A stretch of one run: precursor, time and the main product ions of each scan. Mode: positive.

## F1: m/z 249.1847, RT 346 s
Intense [>30%] at m/z 161.0968; 176.1197; 249.1822.
Moderate [10-30%] at m/z 111.1163; 115.9574; 151.1454; 160.1195; 177.1218; 178.9801; 205.1965; 207.9811; 210.0469.

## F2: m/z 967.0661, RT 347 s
Intense [>30%] at m/z 922.0090.
Moderate [10-30%] at m/z 448.9269; 922.9951.
Faint [<10%] at m/z 245.0195; 293.8652; 297.2000; 327.1573; 329.9738; 337.1082; 349.1685; 424.2386; 460.8703; 485.8163; 489.3646; 533.1982; 563.4381; 568.9659; 592.1522; 611.2333; 655.6350; 656.0026; 921.2321.

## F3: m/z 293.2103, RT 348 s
Intense [>30%] at m/z 179.1057; 235.1663; 247.2036; 257.2110; 293.2084.
Moderate [10-30%] at m/z 146.0677; 169.0950; 183.1726; 190.0113; 234.9533; 257.1337; 270.1814; 274.0939; 275.1772; 275.2179; 276.2204; 291.1637.
Faint [<10%] at m/z 161.1297; 162.8966; 169.1118; 257.2754; 273.2621.

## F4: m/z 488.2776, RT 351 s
Intense [>30%] at m/z 177.0910; 179.1039; 207.0999; 283.1541.
Moderate [10-30%] at m/z 135.0022; 163.0745; 167.0145; 180.1106; 193.1185; 239.1258; 240.1304; 255.1184; 279.1882; 301.1603; 313.1680; 319.1906; 355.1175; 390.7880; 402.2090; 423.1750; 485.3682; 486.1095.

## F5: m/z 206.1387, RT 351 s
Intense [>30%] at m/z 188.1318; 206.1364.
Moderate [10-30%] at m/z 100.9660; 170.1224; 187.1674.
Faint [<10%] at m/z 145.9545.

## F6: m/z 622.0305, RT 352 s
Intense [>30%] at m/z 622.0283.
Moderate [10-30%] at m/z 477.9781.
Faint [<10%] at m/z 225.9567; 239.1273; 253.1498; 254.9212; 264.9181; 281.9551; 309.9474; 319.2222; 332.9311; 349.9676; 351.0682; 371.9781; 373.9627; 396.9438; 478.9810; 493.9922; 539.9979; 547.4282; 558.0135; 619.3436.

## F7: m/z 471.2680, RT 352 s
Intense [>30%] at m/z 268.2259; 269.2253.
Moderate [10-30%] at m/z 240.9321; 406.8739.
Faint [<10%] at m/z 100.0394; 249.2257; 265.2695; 279.8488; 316.1033; 327.2043; 328.1254; 353.2668; 355.2029; 356.2159; 379.0120; 398.8951; 413.1115; 416.8552; 427.1167; 433.1670; 452.3516; 453.2860.

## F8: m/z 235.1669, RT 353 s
Intense [>30%] at m/z 235.1702.
Moderate [10-30%] at m/z 82.9445; 164.0814; 218.0602; 224.8740.
Faint [<10%] at m/z 230.7840; 232.1212.

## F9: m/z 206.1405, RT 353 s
Intense [>30%] at m/z 206.1366.
Moderate [10-30%] at m/z 93.0661; 102.0597.

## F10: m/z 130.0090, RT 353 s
Intense [>30%] at m/z 100.9320; 116.9831; 120.0226; 130.0070.

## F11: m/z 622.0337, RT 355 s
Intense [>30%] at m/z 622.0360.
Moderate [10-30%] at m/z 477.9940.
Faint [<10%] at m/z 89.0610; 141.0739; 181.0760; 204.9888; 212.9112; 246.9873; 249.9890; 253.1427; 254.9326; 287.9569; 289.9430; 333.9446; 342.9995; 395.0231; 413.9785; 440.3036; 455.9917; 473.3928; 540.0244; 584.3196.

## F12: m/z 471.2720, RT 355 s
Intense [>30%] at m/z 100.0398; 268.2239.
Moderate [10-30%] at m/z 268.2683; 269.2388; 275.9843; 279.2182; 283.1357; 286.1339; 314.0404; 401.1269; 405.9813; 428.0959; 432.2554; 446.9771; 451.1972; 452.7082; 467.1306.
Faint [<10%] at m/z 270.2357; 289.1689; 350.9874; 413.7726; 414.1945.

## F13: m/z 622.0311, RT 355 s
Intense [>30%] at m/z 622.0316.
Moderate [10-30%] at m/z 287.9476; 540.0091.
Faint [<10%] at m/z 186.9598; 224.9398; 227.9367; 228.9018; 247.9332; 248.9101; 267.9459; 269.9372; 269.9921; 308.1438; 311.9500; 330.9985; 331.9555; 333.9460; 334.1716; 349.9555; 477.9836; 496.0444; 571.1988.

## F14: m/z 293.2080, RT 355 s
Intense [>30%] at m/z 293.2110.
Moderate [10-30%] at m/z 165.8688; 269.1639; 277.2211; 291.1938.
Faint [<10%] at m/z 177.0852; 190.0101; 277.9477.

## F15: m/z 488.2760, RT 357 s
Intense [>30%] at m/z 177.0876; 207.0972; 253.1387; 283.1497; 315.1738; 359.2049.
Moderate [10-30%] at m/z 178.0920; 193.1181; 208.1028; 269.1358; 285.1629; 342.6663; 360.2121.
Faint [<10%] at m/z 209.1104; 213.0445; 223.1245; 240.1180; 254.1277; 254.1655; 266.1743; 288.1271; 364.1860.

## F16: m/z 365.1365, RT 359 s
Intense [>30%] at m/z 365.1352.
Faint [<10%] at m/z 113.1317; 183.1713; 227.0683; 243.0970; 256.0519; 283.1877; 291.1575; 304.9333; 314.1136; 319.1597; 323.2491; 327.3624; 335.9862; 339.1379; 339.3790; 342.2327; 348.1385; 363.2840.

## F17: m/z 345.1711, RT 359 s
Intense [>30%] at m/z 163.0735; 345.1666.
Moderate [10-30%] at m/z 81.0708; 99.9884; 101.0254; 117.0359; 149.0797; 157.0702; 176.9825; 253.2554; 255.0658; 257.2575; 269.2478; 279.8950; 280.2667; 283.2714; 305.1996; 309.2673; 313.8976; 316.1919; 326.2108; 341.8438.

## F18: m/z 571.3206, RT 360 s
Intense [>30%] at m/z 286.0527; 454.2407.
Moderate [10-30%] at m/z 268.0489; 455.2460.
Faint [<10%] at m/z 101.0586; 118.0853; 184.0622; 187.0182; 187.1474; 189.0188; 213.0217; 214.0257; 219.0720; 267.1249; 288.0414; 361.0933; 367.1483; 368.1661; 456.2552; 547.0063; 549.1420; 568.5441.

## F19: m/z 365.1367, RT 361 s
Intense [>30%] at m/z 365.1369.
Moderate [10-30%] at m/z 317.2858; 363.2450.
Faint [<10%] at m/z 150.9412; 195.0285; 223.0822; 249.1408; 305.0991; 346.1643.

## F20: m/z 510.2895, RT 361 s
Intense [>30%] at m/z 177.0884; 207.0990; 283.1519.
Moderate [10-30%] at m/z 178.0904; 253.1434; 284.1551; 359.2048.
Faint [<10%] at m/z 187.1096; 193.1162; 208.1001; 209.1145; 237.1116; 313.1631; 329.1922; 330.1983; 330.7174; 360.2065; 377.2197; 397.2711; 402.2232; 462.1893; 508.3112.

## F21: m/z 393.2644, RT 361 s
Intense [>30%] at m/z 393.2614.
Moderate [10-30%] at m/z 311.2099; 351.1640; 376.2608.
Faint [<10%] at m/z 95.0847; 125.0417; 149.0187; 167.0591; 283.1499; 284.1546; 289.1839; 292.1389; 309.8051; 316.9301; 329.1708; 337.3415; 341.2505; 378.3499; 391.2419.

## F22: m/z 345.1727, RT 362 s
Intense [>30%] at m/z 97.1026; 133.0658; 163.0751; 164.0770; 175.1435; 241.2223; 286.9780; 343.2722; 345.1773.
Moderate [10-30%] at m/z 174.9580; 240.2362; 301.2015; 327.2862; 329.2052.
Faint [<10%] at m/z 173.9573.

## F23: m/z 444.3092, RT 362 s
Intense [>30%] at m/z 399.2531.
Moderate [10-30%] at m/z 199.0751; 299.1597; 400.2552.
Faint [<10%] at m/z 98.9847; 125.0063; 143.0097; 191.1838; 199.1023; 199.1817; 232.9861; 275.1674; 299.2035; 300.1631; 333.0199; 350.2954; 351.8041; 401.2622; 416.8318; 424.3041; 428.2982; 442.1829.

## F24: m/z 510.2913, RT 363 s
Intense [>30%] at m/z 177.0895; 207.0995; 283.1497.
Moderate [10-30%] at m/z 111.0861; 114.0629; 174.9850; 177.1158; 180.0870; 208.0972; 254.1547; 285.1632; 299.1590; 329.1978; 359.2040; 377.1907; 445.2234; 469.1344; 510.2983.
Faint [<10%] at m/z 178.0880; 303.1997; 329.6544; 354.9046.

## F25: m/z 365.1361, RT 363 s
Intense [>30%] at m/z 365.1385.
Faint [<10%] at m/z 152.9526; 198.9725; 205.1138; 232.0496; 242.8751; 243.0977; 307.1725; 325.1475; 342.1789; 363.0728; 363.2526.

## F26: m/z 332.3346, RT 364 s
Intense [>30%] at m/z 332.3298.
Moderate [10-30%] at m/z 100.1162; 125.1292; 193.0799; 203.0920; 237.0936; 240.2639; 272.2040; 279.2103; 296.2382; 308.2031; 313.2495.
Faint [<10%] at m/z 168.8645; 295.2507; 308.9032.

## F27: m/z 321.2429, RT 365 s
Intense [>30%] at m/z 321.2394.
Moderate [10-30%] at m/z 111.1161; 177.0881; 219.1955; 258.9310; 279.1897; 282.8929; 291.2354.
Faint [<10%] at m/z 177.1631; 179.1511; 189.1322; 263.2428; 276.2763; 279.2242; 281.8045.

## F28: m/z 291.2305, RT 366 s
Intense [>30%] at m/z 291.2276.
Moderate [10-30%] at m/z 289.2202.
Faint [<10%] at m/z 85.1019; 98.1040; 107.0306; 137.0142; 138.0572; 143.0801; 186.0525; 198.1558; 227.9522; 271.9876; 275.1556; 275.2402.

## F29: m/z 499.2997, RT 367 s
Intense [>30%] at m/z 286.0516; 454.2428.
Moderate [10-30%] at m/z 187.0197; 268.0457; 332.0299; 455.2504.
Faint [<10%] at m/z 137.0047; 179.0012; 226.0282; 228.1226; 229.1792; 286.0871; 287.0517; 304.9595; 331.0313; 331.1065; 335.1967; 348.1673; 357.2512; 381.2983; 438.3376; 468.2572.

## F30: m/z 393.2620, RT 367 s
Intense [>30%] at m/z 184.8321; 207.0655; 207.0923; 208.1012; 211.1679; 231.0471; 270.0135; 283.1534; 312.2626; 324.3246; 326.1430; 329.1714; 347.1883; 350.1603; 368.1499; 375.2860; 393.2576.
Moderate [10-30%] at m/z 260.1447; 311.1675; 333.1566; 373.0407; 391.3161.

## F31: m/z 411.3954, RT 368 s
Intense [>30%] at m/z 411.3926.
Moderate [10-30%] at m/z 256.2580.
Faint [<10%] at m/z 156.1369; 161.0018; 165.0851; 205.1886; 217.9508; 223.9185; 255.1621; 257.2778; 282.2799; 291.0215; 322.3104; 323.3071; 327.1393; 344.2278; 357.2411; 359.1530; 391.3330; 393.3167; 409.0940; 409.4147.

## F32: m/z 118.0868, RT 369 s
Intense [>30%] at m/z 118.0857.
Faint [<10%] at m/z 88.9048.

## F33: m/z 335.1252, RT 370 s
Intense [>30%] at m/z 94.0530; 217.0526; 223.0768; 249.0748; 268.0772; 269.0840; 277.1215; 281.2558; 295.2240; 305.2919; 316.2064; 319.1930; 333.1997; 333.2434.
Moderate [10-30%] at m/z 279.1049.

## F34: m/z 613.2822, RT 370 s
Intense [>30%] at m/z 301.1384; 335.1241.
Moderate [10-30%] at m/z 156.1352; 282.9192; 283.0358; 283.1464; 319.1916; 335.1796; 335.2199; 336.1282; 337.2269; 358.1524; 376.7984; 399.2391; 437.2126; 525.2430; 547.0355; 552.5787; 555.3581.
Faint [<10%] at m/z 553.0691; 559.8398; 567.4227.

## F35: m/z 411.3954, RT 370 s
Intense [>30%] at m/z 411.3933.
Moderate [10-30%] at m/z 80.9650; 129.1301; 138.1231; 181.0524; 181.1938; 184.0700; 185.0798; 254.2408; 257.2676; 297.2775; 301.1379; 333.2741; 369.2631; 378.3660; 391.2484; 395.2690; 409.4156.
Faint [<10%] at m/z 259.9260; 388.2513; 398.1600; 409.8420.

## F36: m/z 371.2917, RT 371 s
Intense [>30%] at m/z 203.1004; 371.2887.
Moderate [10-30%] at m/z 131.1181; 157.0982; 235.0949; 299.2661; 324.3081; 329.2740; 355.2780.
Faint [<10%] at m/z 114.0870; 158.0954; 203.0526; 203.8612; 223.9158; 262.2251; 265.2044; 312.2760; 324.3415; 338.3096; 351.2543; 353.3277; 369.2444.

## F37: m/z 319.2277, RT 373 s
Intense [>30%] at m/z 212.0329; 247.1715; 253.0695; 257.1420; 278.0453; 298.1579; 317.1138; 317.1706; 317.2096.
Moderate [10-30%] at m/z 191.9553.

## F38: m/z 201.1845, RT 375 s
Intense [>30%] at m/z 201.1871.
Moderate [10-30%] at m/z 98.0003; 101.0575; 103.0757; 104.0820; 137.9659; 159.1384; 163.1532; 183.1742.

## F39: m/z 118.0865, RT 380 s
Intense [>30%] at m/z 118.0867.
Faint [<10%] at m/z 118.1991.

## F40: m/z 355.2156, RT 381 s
Intense [>30%] at m/z 107.0721; 187.0255; 290.0535; 331.2965.
Moderate [10-30%] at m/z 111.0046; 129.0723; 167.1761; 184.1806; 243.9459; 251.1338; 279.2316; 314.2897; 316.8835; 331.1855; 332.3148; 333.8208; 351.3082.
Faint [<10%] at m/z 81.0671; 210.1811; 295.9992; 309.2120; 331.3532.

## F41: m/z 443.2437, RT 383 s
Intense [>30%] at m/z 145.0273; 279.2428; 370.1559; 385.2328; 441.2744.
Moderate [10-30%] at m/z 203.0702; 203.8559; 295.1825; 315.1671; 315.1961; 324.3301; 341.2444; 377.0645; 383.2034; 405.2684; 411.3058; 419.1053; 419.2128; 427.2989; 441.3521.
Faint [<10%] at m/z 185.1090.

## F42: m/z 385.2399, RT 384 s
Intense [>30%] at m/z 145.0250; 165.0887; 198.0541; 205.1240; 227.1024; 260.9175; 263.1915; 265.2479; 382.7361; 385.2408.
Moderate [10-30%] at m/z 211.1289; 256.8184; 283.2660; 310.9738; 323.2577; 329.2410; 347.1251; 366.9906; 367.2807; 369.4117; 383.1497; 383.1930.

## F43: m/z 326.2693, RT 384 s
Intense [>30%] at m/z 105.0687; 109.1300; 126.0989; 183.1088; 223.1260; 264.2830; 265.1725; 265.2565; 280.2563; 285.2774; 286.8072; 306.2759; 307.2873; 324.3249; 326.2678.
Moderate [10-30%] at m/z 183.0867; 183.1318; 262.1449; 264.2584; 286.3027; 295.2811; 296.2337.

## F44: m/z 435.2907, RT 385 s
Intense [>30%] at m/z 207.0798; 435.2868.
Moderate [10-30%] at m/z 225.0885.
Faint [<10%] at m/z 102.9846; 113.1070; 114.0935; 117.0451; 136.0123; 190.0515; 191.0612; 208.0821; 212.0687; 233.1512; 235.0780; 236.0479; 249.0889; 254.9731; 262.1612; 284.1567; 313.2922; 393.2762; 417.0505.

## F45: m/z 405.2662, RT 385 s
Intense [>30%] at m/z 129.0368; 147.0468; 387.2678; 405.2663.
Moderate [10-30%] at m/z 87.0266; 165.0575; 169.1973; 183.0451; 184.1097; 201.0553; 231.2148; 243.1107; 243.9711; 271.1199; 316.1869; 319.1851; 343.2255; 350.1244; 355.6615; 378.1875; 380.1482; 386.2076.

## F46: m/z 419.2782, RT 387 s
Intense [>30%] at m/z 419.2773.
Moderate [10-30%] at m/z 341.2672.
Faint [<10%] at m/z 148.9831; 168.0174; 169.0361; 225.9810; 228.1174; 231.1711; 232.1116; 293.1294; 321.2838; 333.1788; 361.2757; 379.1326; 385.2988; 389.2865; 395.3139; 401.2856; 417.2250; 417.2723.

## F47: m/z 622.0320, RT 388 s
Intense [>30%] at m/z 622.0248.
Moderate [10-30%] at m/z 321.2345; 327.1998.
Faint [<10%] at m/z 166.0614; 229.9118; 247.9335; 256.2221; 263.1998; 267.9402; 283.1516; 315.1918; 319.2214; 331.9455; 360.1922; 369.2010; 415.9913; 456.0066; 477.9870; 539.9975; 574.8357; 589.5381; 602.8494.

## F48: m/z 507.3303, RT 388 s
Intense [>30%] at m/z 507.3281.
Moderate [10-30%] at m/z 133.0863; 160.9862; 191.0303; 202.0372; 274.1487; 280.9957; 294.2147; 309.0249; 321.2480; 323.2557; 332.1117; 340.9975; 383.1528; 459.1586; 460.1680; 464.0060; 466.1649; 466.2057; 477.1443; 487.3173; 504.4186.

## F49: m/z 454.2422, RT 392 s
Intense [>30%] at m/z 268.0424; 286.0526; 454.2426.
Moderate [10-30%] at m/z 287.0528; 333.1349; 392.1749.
Faint [<10%] at m/z 136.9236; 184.0744; 187.0238; 195.0604; 200.0191; 204.0432; 212.0100; 240.0443; 288.0731; 358.3099; 369.1602; 388.1716; 398.9397; 413.2667; 415.1897; 430.1848.

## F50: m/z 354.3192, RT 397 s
Intense [>30%] at m/z 354.3175.
Moderate [10-30%] at m/z 97.0587; 131.0151; 145.1111; 194.1158; 220.1449; 252.2381; 277.2106; 331.3000; 339.2272; 349.3158.
Faint [<10%] at m/z 195.1147; 261.2225; 295.0231; 301.1070; 314.1093; 321.1239; 332.3002; 333.3005.

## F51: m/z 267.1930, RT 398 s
Intense [>30%] at m/z 267.1919.
Moderate [10-30%] at m/z 95.0820; 97.0995; 111.1119; 123.1199; 137.1329; 168.0318; 177.1679; 185.1273; 224.1151; 227.1070; 245.0661; 250.2359; 265.2188.
Faint [<10%] at m/z 173.1275; 189.9383.

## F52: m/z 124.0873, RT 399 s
Intense [>30%] at m/z 123.0886; 124.0208; 124.0862; 124.1227.
Moderate [10-30%] at m/z 123.1215; 124.0359.

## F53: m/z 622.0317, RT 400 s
Intense [>30%] at m/z 622.0240.
Moderate [10-30%] at m/z 321.2417; 322.2409; 539.9938; 619.3085.
Faint [<10%] at m/z 206.1430; 291.9354; 331.9622; 346.2693; 353.2360; 374.8557; 391.9737; 393.9636; 413.9826; 425.2151; 455.9892; 477.9877; 499.3582; 541.0141; 558.0175; 603.1445; 620.3142.

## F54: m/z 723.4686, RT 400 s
Intense [>30%] at m/z 425.2173; 426.2173.
Moderate [10-30%] at m/z 343.1388; 355.2722; 357.2283; 365.2362; 398.1570; 401.1356; 427.2138; 529.0160; 681.3824; 705.3937; 720.4769.
Faint [<10%] at m/z 283.1535; 311.2589; 321.2364; 377.3094; 425.1644; 503.1179; 643.3329; 699.2415; 721.4869.

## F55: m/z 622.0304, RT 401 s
Intense [>30%] at m/z 619.3124; 622.0280.
Moderate [10-30%] at m/z 620.3115.
Faint [<10%] at m/z 205.0192; 226.9144; 229.9317; 230.9228; 247.9373; 251.1208; 269.0000; 283.1514; 299.2498; 307.1817; 321.2474; 323.2101; 349.9630; 367.2610; 475.9944; 500.3745; 539.3520; 618.4257; 620.3624.

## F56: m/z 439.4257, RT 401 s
Intense [>30%] at m/z 439.4222.
Moderate [10-30%] at m/z 284.2965; 437.2384; 437.2867.
Faint [<10%] at m/z 161.1290; 197.0257; 199.0379; 230.9275; 259.0315; 273.8877; 281.2069; 293.0729; 303.3196; 324.2588; 358.1908; 361.2577; 362.1848; 371.1451; 372.1490; 381.1558; 415.1638; 422.3636.

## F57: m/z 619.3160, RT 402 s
Intense [>30%] at m/z 619.3105.
Moderate [10-30%] at m/z 281.2125; 321.2367; 361.1764; 499.3651.
Faint [<10%] at m/z 245.8459; 246.9842; 267.9361; 305.2457; 363.2862; 375.3134; 380.1605; 383.3112; 393.9816; 484.3516; 491.2901; 539.3663; 539.4187; 539.9979; 540.3685; 573.3845; 601.4116.

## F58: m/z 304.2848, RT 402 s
Intense [>30%] at m/z 195.0975; 201.0795; 213.8748; 233.9928; 234.9898; 237.1528; 265.2291; 299.8977.
Moderate [10-30%] at m/z 120.1211.

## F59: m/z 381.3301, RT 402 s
Intense [>30%] at m/z 381.3282.
Moderate [10-30%] at m/z 80.9482; 121.0336; 124.0376; 143.9832; 167.0589; 170.0126; 170.0480; 172.9804; 319.2591; 321.2575; 322.2622; 323.2425; 341.2065; 343.1738; 361.1941; 361.6874; 365.3202.
Faint [<10%] at m/z 139.0774; 179.0357; 312.1792; 320.0515.

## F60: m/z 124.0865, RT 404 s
Intense [>30%] at m/z 124.0880.

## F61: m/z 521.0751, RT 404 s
Intense [>30%] at m/z 95.0843; 223.0978; 281.2087; 499.0057; 519.4543; 521.0699.
Moderate [10-30%] at m/z 264.1936; 286.2455; 298.9199; 306.2015; 315.2046; 326.3138; 337.2413; 359.1347; 388.2615; 424.1902; 463.2676; 465.0440; 469.0624; 485.0879; 498.4951; 500.2664.

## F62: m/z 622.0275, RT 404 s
Intense [>30%] at m/z 622.0341.
Moderate [10-30%] at m/z 620.4437.
Faint [<10%] at m/z 186.9669; 227.9285; 241.9372; 263.9373; 268.9873; 302.2575; 339.2422; 344.1848; 363.2911; 367.2969; 377.2088; 379.1479; 395.9689; 434.9724; 478.0044; 536.0338; 539.4113; 541.0163; 558.0291; 619.4230.

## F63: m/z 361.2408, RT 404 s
Intense [>30%] at m/z 99.1164; 103.0259; 120.9967; 125.0625; 129.0372; 161.0360; 163.0702; 169.2003; 171.2071; 175.0418; 176.0482; 178.1266; 241.1181; 259.1482; 273.1839; 281.1937; 288.1086; 303.2182; 317.1724; 326.2158; 359.2521; 361.2453.

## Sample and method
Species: Homo sapiens
Acquired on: maXis
Preparation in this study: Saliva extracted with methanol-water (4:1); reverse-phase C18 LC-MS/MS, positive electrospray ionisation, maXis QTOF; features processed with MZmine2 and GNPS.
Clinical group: healthy, caries free
Dentition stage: Mixed
Extract: methanol-water (4:1)
Method: C18 reverse phase, ESI positive, maXis
Material: saliva
Dataset: Children Saliva
Keywords: Saliva Childhood Caries Health
